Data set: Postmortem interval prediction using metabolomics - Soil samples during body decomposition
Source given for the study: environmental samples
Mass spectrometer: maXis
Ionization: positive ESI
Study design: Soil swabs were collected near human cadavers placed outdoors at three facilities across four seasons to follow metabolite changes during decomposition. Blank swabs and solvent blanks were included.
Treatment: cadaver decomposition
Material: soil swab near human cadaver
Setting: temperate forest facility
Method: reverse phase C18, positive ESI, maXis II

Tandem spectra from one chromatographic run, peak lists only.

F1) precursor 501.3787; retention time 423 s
<peaks>
  <ion mz="201.1667" intensity="0.03"/>
  <ion mz="240.1785" intensity="0.03"/>
  <ion mz="261.0978" intensity="0.05"/>
  <ion mz="264.1818" intensity="0.02"/>
  <ion mz="293.2311" intensity="0.03"/>
  <ion mz="295.2295" intensity="0.04"/>
  <ion mz="315.0653" intensity="0.03"/>
  <ion mz="325.1908" intensity="0.02"/>
  <ion mz="340.2265" intensity="0.03"/>
  <ion mz="378.2205" intensity="0.03"/>
  <ion mz="499.1642" intensity="0.03"/>
  <ion mz="499.2953" intensity="0.03"/>
  <ion mz="499.3591" intensity="0.04"/>
  <ion mz="501.3777" intensity="1.00"/>
</peaks>

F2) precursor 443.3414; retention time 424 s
<peaks>
  <ion mz="125.1442" intensity="0.10"/>
  <ion mz="211.1201" intensity="0.08"/>
  <ion mz="217.1679" intensity="0.08"/>
  <ion mz="257.0763" intensity="0.07"/>
  <ion mz="261.1277" intensity="0.07"/>
  <ion mz="307.2220" intensity="0.07"/>
  <ion mz="315.1021" intensity="0.10"/>
  <ion mz="333.1006" intensity="0.08"/>
  <ion mz="405.8129" intensity="0.10"/>
  <ion mz="408.3296" intensity="0.10"/>
  <ion mz="427.3381" intensity="0.16"/>
  <ion mz="441.2872" intensity="0.08"/>
  <ion mz="441.3707" intensity="0.08"/>
  <ion mz="443.3377" intensity="1.00"/>
</peaks>

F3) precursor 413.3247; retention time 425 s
<peaks>
  <ion mz="110.1005" intensity="0.04"/>
  <ion mz="161.0931" intensity="0.05"/>
  <ion mz="177.1696" intensity="0.03"/>
  <ion mz="213.1639" intensity="0.03"/>
  <ion mz="227.1761" intensity="0.04"/>
  <ion mz="233.2134" intensity="0.03"/>
  <ion mz="267.1597" intensity="0.04"/>
  <ion mz="275.2681" intensity="0.03"/>
  <ion mz="288.2685" intensity="0.03"/>
  <ion mz="317.2582" intensity="0.04"/>
  <ion mz="370.2862" intensity="0.03"/>
  <ion mz="395.3626" intensity="0.03"/>
  <ion mz="411.3622" intensity="0.19"/>
  <ion mz="413.3247" intensity="1.00"/>
</peaks>

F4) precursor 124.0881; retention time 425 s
<peaks>
  <ion mz="97.6542" intensity="0.05"/>
  <ion mz="124.0862" intensity="1.00"/>
</peaks>

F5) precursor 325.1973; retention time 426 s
<peaks>
  <ion mz="83.0874" intensity="0.08"/>
  <ion mz="93.0591" intensity="0.06"/>
  <ion mz="111.0404" intensity="0.06"/>
  <ion mz="123.0777" intensity="0.10"/>
  <ion mz="130.0470" intensity="0.06"/>
  <ion mz="186.2324" intensity="0.08"/>
  <ion mz="245.2122" intensity="0.10"/>
  <ion mz="246.2285" intensity="0.06"/>
  <ion mz="247.2288" intensity="0.06"/>
  <ion mz="251.1120" intensity="0.06"/>
  <ion mz="283.2670" intensity="0.06"/>
  <ion mz="296.1628" intensity="0.06"/>
  <ion mz="309.2893" intensity="0.07"/>
  <ion mz="325.2000" intensity="1.00"/>
</peaks>

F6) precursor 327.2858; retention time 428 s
<peaks>
  <ion mz="97.1034" intensity="0.28"/>
  <ion mz="115.0780" intensity="0.18"/>
  <ion mz="117.0725" intensity="0.18"/>
  <ion mz="123.1151" intensity="0.14"/>
  <ion mz="159.1057" intensity="0.21"/>
  <ion mz="177.1525" intensity="0.21"/>
  <ion mz="209.2262" intensity="0.18"/>
  <ion mz="243.2186" intensity="0.15"/>
  <ion mz="285.2758" intensity="0.15"/>
  <ion mz="325.1682" intensity="0.35"/>
  <ion mz="325.2013" intensity="1.00"/>
  <ion mz="325.2389" intensity="0.27"/>
  <ion mz="325.2700" intensity="0.38"/>
  <ion mz="325.3021" intensity="0.20"/>
</peaks>

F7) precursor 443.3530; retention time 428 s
<peaks>
  <ion mz="115.0678" intensity="0.51"/>
  <ion mz="168.0995" intensity="0.52"/>
  <ion mz="171.0705" intensity="0.71"/>
  <ion mz="179.0648" intensity="0.51"/>
  <ion mz="225.1271" intensity="0.61"/>
  <ion mz="233.0667" intensity="0.53"/>
  <ion mz="233.0876" intensity="0.73"/>
  <ion mz="255.2428" intensity="0.61"/>
  <ion mz="265.2372" intensity="0.58"/>
  <ion mz="267.1532" intensity="0.54"/>
  <ion mz="315.0931" intensity="0.56"/>
  <ion mz="407.3333" intensity="0.64"/>
  <ion mz="441.2883" intensity="0.62"/>
  <ion mz="441.3395" intensity="1.00"/>
</peaks>

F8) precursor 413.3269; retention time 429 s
<peaks>
  <ion mz="116.0624" intensity="0.17"/>
  <ion mz="119.0787" intensity="0.14"/>
  <ion mz="181.1156" intensity="0.15"/>
  <ion mz="198.1416" intensity="0.14"/>
  <ion mz="225.0174" intensity="0.22"/>
  <ion mz="268.1236" intensity="0.14"/>
  <ion mz="283.2323" intensity="0.13"/>
  <ion mz="295.1846" intensity="0.15"/>
  <ion mz="315.2938" intensity="0.16"/>
  <ion mz="393.3478" intensity="0.18"/>
  <ion mz="393.3796" intensity="0.20"/>
  <ion mz="395.3666" intensity="0.17"/>
  <ion mz="411.2860" intensity="0.14"/>
  <ion mz="411.3568" intensity="1.00"/>
</peaks>

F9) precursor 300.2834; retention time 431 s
<peaks>
  <ion mz="93.0723" intensity="0.34"/>
  <ion mz="100.0793" intensity="0.76"/>
  <ion mz="114.0949" intensity="0.51"/>
  <ion mz="125.0999" intensity="0.53"/>
  <ion mz="179.1629" intensity="0.44"/>
  <ion mz="226.2305" intensity="0.47"/>
  <ion mz="257.2573" intensity="0.46"/>
  <ion mz="264.2711" intensity="0.62"/>
  <ion mz="267.2349" intensity="0.34"/>
  <ion mz="271.2217" intensity="0.28"/>
  <ion mz="280.2252" intensity="0.41"/>
  <ion mz="282.2166" intensity="0.48"/>
  <ion mz="282.2574" intensity="0.65"/>
  <ion mz="282.2741" intensity="1.00"/>
</peaks>

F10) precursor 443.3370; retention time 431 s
<peaks>
  <ion mz="157.1029" intensity="0.14"/>
  <ion mz="175.1556" intensity="0.13"/>
  <ion mz="190.1176" intensity="0.13"/>
  <ion mz="193.0588" intensity="0.13"/>
  <ion mz="217.1250" intensity="0.14"/>
  <ion mz="217.1561" intensity="0.13"/>
  <ion mz="233.0807" intensity="0.26"/>
  <ion mz="275.2330" intensity="0.16"/>
  <ion mz="283.1720" intensity="0.12"/>
  <ion mz="300.1285" intensity="0.15"/>
  <ion mz="389.1601" intensity="0.12"/>
  <ion mz="425.3503" intensity="0.21"/>
  <ion mz="441.3472" intensity="0.23"/>
  <ion mz="443.3317" intensity="1.00"/>
</peaks>

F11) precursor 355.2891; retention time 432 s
<peaks>
  <ion mz="93.1083" intensity="0.11"/>
  <ion mz="113.0638" intensity="0.27"/>
  <ion mz="113.1034" intensity="0.29"/>
  <ion mz="134.1015" intensity="0.33"/>
  <ion mz="175.1489" intensity="0.34"/>
  <ion mz="241.2182" intensity="0.55"/>
  <ion mz="251.1530" intensity="0.14"/>
  <ion mz="265.2374" intensity="0.31"/>
  <ion mz="299.2635" intensity="0.27"/>
  <ion mz="331.2986" intensity="1.00"/>
  <ion mz="332.3017" intensity="0.27"/>
  <ion mz="349.2890" intensity="0.32"/>
  <ion mz="353.2660" intensity="0.30"/>
  <ion mz="353.2985" intensity="0.45"/>
</peaks>

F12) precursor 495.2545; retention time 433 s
<peaks>
  <ion mz="117.0841" intensity="0.07"/>
  <ion mz="169.0845" intensity="0.07"/>
  <ion mz="194.1274" intensity="0.08"/>
  <ion mz="232.1509" intensity="0.08"/>
  <ion mz="261.1176" intensity="0.08"/>
  <ion mz="283.1819" intensity="0.11"/>
  <ion mz="338.1106" intensity="0.08"/>
  <ion mz="365.2721" intensity="0.11"/>
  <ion mz="383.1272" intensity="0.14"/>
  <ion mz="439.1693" intensity="0.13"/>
  <ion mz="439.1900" intensity="0.17"/>
  <ion mz="493.2020" intensity="0.09"/>
  <ion mz="493.2781" intensity="0.29"/>
  <ion mz="493.3358" intensity="1.00"/>
</peaks>

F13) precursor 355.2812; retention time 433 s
<peaks>
  <ion mz="77.0070" intensity="0.06"/>
  <ion mz="123.0668" intensity="0.10"/>
  <ion mz="131.0915" intensity="0.10"/>
  <ion mz="172.1429" intensity="0.11"/>
  <ion mz="193.1478" intensity="0.10"/>
  <ion mz="207.0696" intensity="0.12"/>
  <ion mz="242.1925" intensity="0.14"/>
  <ion mz="265.2406" intensity="0.14"/>
  <ion mz="291.2090" intensity="0.13"/>
  <ion mz="331.3092" intensity="0.28"/>
  <ion mz="335.2831" intensity="0.08"/>
  <ion mz="351.3092" intensity="0.07"/>
  <ion mz="353.2599" intensity="0.20"/>
  <ion mz="355.2804" intensity="1.00"/>
</peaks>

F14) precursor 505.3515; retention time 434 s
<peaks>
  <ion mz="149.0560" intensity="0.06"/>
  <ion mz="149.1030" intensity="0.08"/>
  <ion mz="171.0685" intensity="0.07"/>
  <ion mz="243.1137" intensity="0.07"/>
  <ion mz="271.2357" intensity="0.06"/>
  <ion mz="297.2430" intensity="0.06"/>
  <ion mz="338.1024" intensity="0.08"/>
  <ion mz="377.1995" intensity="0.08"/>
  <ion mz="445.3262" intensity="0.06"/>
  <ion mz="464.3128" intensity="0.07"/>
  <ion mz="503.2544" intensity="0.06"/>
  <ion mz="503.2989" intensity="0.07"/>
  <ion mz="503.3411" intensity="0.09"/>
  <ion mz="505.3446" intensity="1.00"/>
</peaks>

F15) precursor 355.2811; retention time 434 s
<peaks>
  <ion mz="95.0695" intensity="0.09"/>
  <ion mz="104.9384" intensity="0.03"/>
  <ion mz="113.0596" intensity="0.07"/>
  <ion mz="218.7572" intensity="0.03"/>
  <ion mz="222.0580" intensity="0.10"/>
  <ion mz="223.0335" intensity="0.10"/>
  <ion mz="251.2815" intensity="0.07"/>
  <ion mz="264.2443" intensity="0.06"/>
  <ion mz="337.2455" intensity="0.11"/>
  <ion mz="355.2802" intensity="1.00"/>
</peaks>

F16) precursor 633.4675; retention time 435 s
<peaks>
  <ion mz="127.1515" intensity="0.12"/>
  <ion mz="163.0590" intensity="0.16"/>
  <ion mz="215.1211" intensity="0.13"/>
  <ion mz="233.0420" intensity="0.15"/>
  <ion mz="261.1073" intensity="0.15"/>
  <ion mz="264.0642" intensity="0.13"/>
  <ion mz="291.1585" intensity="0.18"/>
  <ion mz="321.2093" intensity="0.16"/>
  <ion mz="323.1397" intensity="0.15"/>
  <ion mz="337.1045" intensity="0.45"/>
  <ion mz="365.1339" intensity="0.22"/>
  <ion mz="616.4500" intensity="0.13"/>
  <ion mz="631.3286" intensity="0.14"/>
  <ion mz="631.4130" intensity="1.00"/>
</peaks>

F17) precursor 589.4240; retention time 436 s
<peaks>
  <ion mz="91.0638" intensity="0.03"/>
  <ion mz="151.1150" intensity="0.03"/>
  <ion mz="233.0404" intensity="0.02"/>
  <ion mz="261.1061" intensity="0.03"/>
  <ion mz="278.1764" intensity="0.02"/>
  <ion mz="279.2318" intensity="0.03"/>
  <ion mz="411.3102" intensity="0.04"/>
  <ion mz="411.3636" intensity="0.17"/>
  <ion mz="412.3166" intensity="0.05"/>
  <ion mz="412.3380" intensity="0.04"/>
  <ion mz="412.3750" intensity="0.04"/>
  <ion mz="587.2330" intensity="0.02"/>
  <ion mz="587.2928" intensity="0.02"/>
  <ion mz="589.4285" intensity="1.00"/>
</peaks>

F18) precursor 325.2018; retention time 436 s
<peaks>
  <ion mz="107.0864" intensity="0.09"/>
  <ion mz="109.1072" intensity="0.08"/>
  <ion mz="138.1431" intensity="0.10"/>
  <ion mz="149.0610" intensity="0.08"/>
  <ion mz="197.1752" intensity="0.07"/>
  <ion mz="225.1581" intensity="0.09"/>
  <ion mz="227.2048" intensity="0.09"/>
  <ion mz="260.1992" intensity="0.09"/>
  <ion mz="266.2506" intensity="0.08"/>
  <ion mz="270.2581" intensity="0.09"/>
  <ion mz="283.2649" intensity="0.08"/>
  <ion mz="323.1519" intensity="0.08"/>
  <ion mz="323.2403" intensity="0.11"/>
  <ion mz="325.1993" intensity="1.00"/>
</peaks>

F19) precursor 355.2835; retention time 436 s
<peaks>
  <ion mz="82.9837" intensity="0.75"/>
  <ion mz="99.1278" intensity="0.74"/>
  <ion mz="107.0879" intensity="0.57"/>
  <ion mz="108.0398" intensity="0.68"/>
  <ion mz="186.1181" intensity="0.51"/>
  <ion mz="243.0770" intensity="0.89"/>
  <ion mz="243.2182" intensity="0.49"/>
  <ion mz="280.1946" intensity="0.64"/>
  <ion mz="281.1334" intensity="0.63"/>
  <ion mz="298.1078" intensity="0.52"/>
  <ion mz="331.2601" intensity="0.51"/>
  <ion mz="332.3160" intensity="0.65"/>
  <ion mz="338.2484" intensity="1.00"/>
  <ion mz="349.2986" intensity="0.62"/>
</peaks>

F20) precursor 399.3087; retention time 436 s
<peaks>
  <ion mz="93.0675" intensity="0.07"/>
  <ion mz="122.0001" intensity="0.08"/>
  <ion mz="165.1745" intensity="0.12"/>
  <ion mz="191.1506" intensity="0.09"/>
  <ion mz="205.1646" intensity="0.10"/>
  <ion mz="271.0840" intensity="0.10"/>
  <ion mz="277.2240" intensity="0.08"/>
  <ion mz="294.2689" intensity="0.11"/>
  <ion mz="379.3392" intensity="0.08"/>
  <ion mz="381.2484" intensity="0.07"/>
  <ion mz="381.2899" intensity="0.08"/>
  <ion mz="382.3526" intensity="0.07"/>
  <ion mz="397.3205" intensity="0.11"/>
  <ion mz="399.3075" intensity="1.00"/>
</peaks>

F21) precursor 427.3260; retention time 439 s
<peaks>
  <ion mz="171.1296" intensity="0.47"/>
  <ion mz="185.0832" intensity="0.64"/>
  <ion mz="201.1700" intensity="0.38"/>
  <ion mz="237.2247" intensity="0.39"/>
  <ion mz="245.2205" intensity="0.45"/>
  <ion mz="271.2180" intensity="0.41"/>
  <ion mz="293.2634" intensity="0.39"/>
  <ion mz="313.2537" intensity="0.39"/>
  <ion mz="340.2456" intensity="0.41"/>
  <ion mz="365.2287" intensity="0.39"/>
  <ion mz="381.3099" intensity="1.00"/>
  <ion mz="383.3453" intensity="0.46"/>
  <ion mz="409.2772" intensity="0.81"/>
  <ion mz="417.0484" intensity="0.43"/>
</peaks>

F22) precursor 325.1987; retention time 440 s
<peaks>
  <ion mz="97.0869" intensity="0.09"/>
  <ion mz="125.1435" intensity="0.09"/>
  <ion mz="143.1068" intensity="0.08"/>
  <ion mz="149.1319" intensity="0.09"/>
  <ion mz="163.1470" intensity="0.11"/>
  <ion mz="167.1339" intensity="0.09"/>
  <ion mz="207.1596" intensity="0.09"/>
  <ion mz="207.2198" intensity="0.08"/>
  <ion mz="247.2513" intensity="0.07"/>
  <ion mz="265.2485" intensity="0.07"/>
  <ion mz="281.2821" intensity="0.11"/>
  <ion mz="300.1499" intensity="0.11"/>
  <ion mz="307.2515" intensity="0.07"/>
  <ion mz="325.1974" intensity="1.00"/>
</peaks>

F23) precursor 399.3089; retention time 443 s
<peaks>
  <ion mz="100.0795" intensity="0.10"/>
  <ion mz="115.0749" intensity="0.10"/>
  <ion mz="153.0587" intensity="0.10"/>
  <ion mz="177.0609" intensity="0.10"/>
  <ion mz="211.1943" intensity="0.08"/>
  <ion mz="221.1252" intensity="0.08"/>
  <ion mz="251.1297" intensity="0.09"/>
  <ion mz="337.1458" intensity="0.10"/>
  <ion mz="363.3218" intensity="0.17"/>
  <ion mz="379.3178" intensity="0.08"/>
  <ion mz="383.3231" intensity="0.17"/>
  <ion mz="397.2960" intensity="0.23"/>
  <ion mz="397.3324" intensity="0.16"/>
  <ion mz="399.3060" intensity="1.00"/>
</peaks>

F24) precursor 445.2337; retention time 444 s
<peaks>
  <ion mz="157.0637" intensity="0.19"/>
  <ion mz="161.0704" intensity="0.13"/>
  <ion mz="203.1714" intensity="0.13"/>
  <ion mz="219.1567" intensity="0.13"/>
  <ion mz="261.1234" intensity="0.12"/>
  <ion mz="265.2675" intensity="0.18"/>
  <ion mz="275.1881" intensity="0.15"/>
  <ion mz="389.1619" intensity="0.13"/>
  <ion mz="411.3447" intensity="0.13"/>
  <ion mz="426.3528" intensity="0.14"/>
  <ion mz="427.3158" intensity="0.13"/>
  <ion mz="429.3433" intensity="0.13"/>
  <ion mz="443.2926" intensity="0.24"/>
  <ion mz="443.3323" intensity="1.00"/>
</peaks>

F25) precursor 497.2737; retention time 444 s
<peaks>
  <ion mz="85.0473" intensity="0.12"/>
  <ion mz="111.0828" intensity="0.16"/>
  <ion mz="125.0460" intensity="0.13"/>
  <ion mz="158.1023" intensity="0.14"/>
  <ion mz="161.1349" intensity="0.14"/>
  <ion mz="163.1520" intensity="0.14"/>
  <ion mz="183.1615" intensity="0.14"/>
  <ion mz="295.2249" intensity="0.16"/>
  <ion mz="296.2253" intensity="0.15"/>
  <ion mz="383.3343" intensity="0.13"/>
  <ion mz="442.2150" intensity="0.19"/>
  <ion mz="443.2330" intensity="0.12"/>
  <ion mz="495.3542" intensity="0.21"/>
  <ion mz="497.2701" intensity="1.00"/>
</peaks>

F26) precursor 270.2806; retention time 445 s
<peaks>
  <ion mz="100.0439" intensity="0.02"/>
  <ion mz="177.1744" intensity="0.11"/>
  <ion mz="229.2220" intensity="0.02"/>
  <ion mz="251.2282" intensity="0.07"/>
  <ion mz="253.1829" intensity="0.05"/>
  <ion mz="270.2784" intensity="1.00"/>
</peaks>

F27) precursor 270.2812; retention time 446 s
<peaks>
  <ion mz="93.0648" intensity="0.11"/>
  <ion mz="109.1046" intensity="0.09"/>
  <ion mz="111.1181" intensity="0.08"/>
  <ion mz="129.0521" intensity="0.10"/>
  <ion mz="135.1153" intensity="0.11"/>
  <ion mz="155.1374" intensity="0.08"/>
  <ion mz="169.1074" intensity="0.11"/>
  <ion mz="172.0130" intensity="0.04"/>
  <ion mz="181.1582" intensity="0.13"/>
  <ion mz="233.2388" intensity="0.07"/>
  <ion mz="234.2252" intensity="0.10"/>
  <ion mz="251.2274" intensity="0.11"/>
  <ion mz="253.1886" intensity="0.12"/>
  <ion mz="270.2785" intensity="1.00"/>
</peaks>

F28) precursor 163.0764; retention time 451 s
<peaks>
  <ion mz="105.0113" intensity="0.08"/>
  <ion mz="105.0347" intensity="0.32"/>
  <ion mz="116.0266" intensity="0.10"/>
  <ion mz="117.0754" intensity="0.08"/>
  <ion mz="163.0785" intensity="1.00"/>
</peaks>

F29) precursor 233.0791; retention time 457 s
<peaks>
  <ion mz="233.0189" intensity="0.10"/>
  <ion mz="233.0780" intensity="1.00"/>
  <ion mz="233.1315" intensity="0.03"/>
  <ion mz="233.1812" intensity="0.05"/>
</peaks>

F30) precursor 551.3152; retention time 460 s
<peaks>
  <ion mz="90.0639" intensity="0.40"/>
  <ion mz="118.0870" intensity="0.37"/>
  <ion mz="207.0855" intensity="0.34"/>
  <ion mz="223.1347" intensity="0.36"/>
  <ion mz="223.9127" intensity="0.38"/>
  <ion mz="225.0936" intensity="0.40"/>
  <ion mz="276.1613" intensity="0.33"/>
  <ion mz="281.2522" intensity="0.34"/>
  <ion mz="297.0308" intensity="0.33"/>
  <ion mz="307.2295" intensity="0.43"/>
  <ion mz="311.2303" intensity="0.34"/>
  <ion mz="377.2906" intensity="0.33"/>
  <ion mz="549.1699" intensity="0.34"/>
  <ion mz="549.3711" intensity="1.00"/>
</peaks>
